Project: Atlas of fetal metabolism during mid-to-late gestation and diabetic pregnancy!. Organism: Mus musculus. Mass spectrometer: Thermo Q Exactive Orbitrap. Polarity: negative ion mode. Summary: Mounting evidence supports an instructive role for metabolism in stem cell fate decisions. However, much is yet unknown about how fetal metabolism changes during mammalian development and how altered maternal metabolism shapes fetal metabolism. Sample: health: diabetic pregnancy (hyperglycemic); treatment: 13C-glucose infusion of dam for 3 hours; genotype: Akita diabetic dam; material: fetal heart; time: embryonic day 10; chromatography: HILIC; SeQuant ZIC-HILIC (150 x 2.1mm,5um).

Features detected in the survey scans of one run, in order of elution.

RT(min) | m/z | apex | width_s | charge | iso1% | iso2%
15.18 | 196.9274 | 2.4e4 | 241 | - | - | -
15.18 | 174.9163 | 2.2e4 | 262 | - | - | -
15.23 | 192.9180 | 5.3e4 | 251 | - | - | -
15.23 | 184.9363 | 2.1e4 | 75 | - | - | -
15.23 | 236.9201 | 1.4e4 | 248 | - | - | -
15.29 | 330.9122 | 2.0e4 | 195 | - | - | -
15.35 | 172.9563 | 9.4e4 | 185 | - | - | -
15.35 | 325.1826 | 2.4e4 | 435 | - | - | -
15.40 | 94.9914 | 3.2e5 | 31 | - | - | -
15.40 | 175.9314 | 5.9e4 | 24 | - | - | -
15.40 | 197.9132 | 1.9e4 | 24 | - | - | -
15.46 | 235.9521 | 1.6e4 | 79 | - | - | -
15.52 | 258.8903 | 3.2e4 | 244 | - | - | -
15.52 | 242.9125 | 1.5e4 | 231 | - | - | -
15.57 | 182.9375 | 5.4e4 | 24 | - | - | -
15.57 | 268.0699 | 2.7e4 | 217 | - | - | -
15.63 | 183.0275 | 6.4e4 | 17 | - | - | -
15.63 | 184.9859 | 2.3e4 | 165 | - | - | -
15.69 | 176.9404 | 5.1e4 | 248 | - | - | -
15.69 | 182.9758 | 2.2e4 | 421 | - | - | -
15.69 | 406.9002 | 1.7e4 | 140 | - | - | -
15.69 | 154.9456 | 1.3e4 | 164 | - | - | -
15.80 | 408.8891 | 1.3e4 | 182 | - | - | -
15.86 | 123.9448 | 1.5e4 | 34 | - | - | -
15.86 | 221.1808 | 1.2e4 | 308 | - | - | -
15.97 | 288.8938 | 1.4e4 | 182 | - | - | -
15.97 | 430.8708 | 1.2e4 | 147 | - | - | -
16.03 | 182.8962 | 5.0e4 | 37 | - | - | -
16.03 | 377.1402 | 1.3e4 | 241 | - | - | -
16.09 | 74.9922 | 3.8e4 | 288 | - | - | -
16.09 | 356.8657 | 2.2e4 | 164 | - | - | -
16.15 | 182.9551 | 9.2e4 | 127 | - | - | -
16.15 | 184.9512 | 3.0e4 | 96 | - | - | -
16.20 | 183.0302 | 2.9e4 | 65 | - | - | -
16.26 | 234.9247 | 3.0e4 | 227 | - | - | -
16.26 | 193.1063 | 1.5e4 | 411 | - | - | -
16.32 | 162.9561 | 7.5e4 | 616 | - | - | -
16.32 | 256.8891 | 1.5e4 | 178 | - | - | -
16.32 | 165.9417 | 1.4e4 | 216 | - | - | -
16.37 | 234.9312 | 1.5e4 | 171 | - | - | -
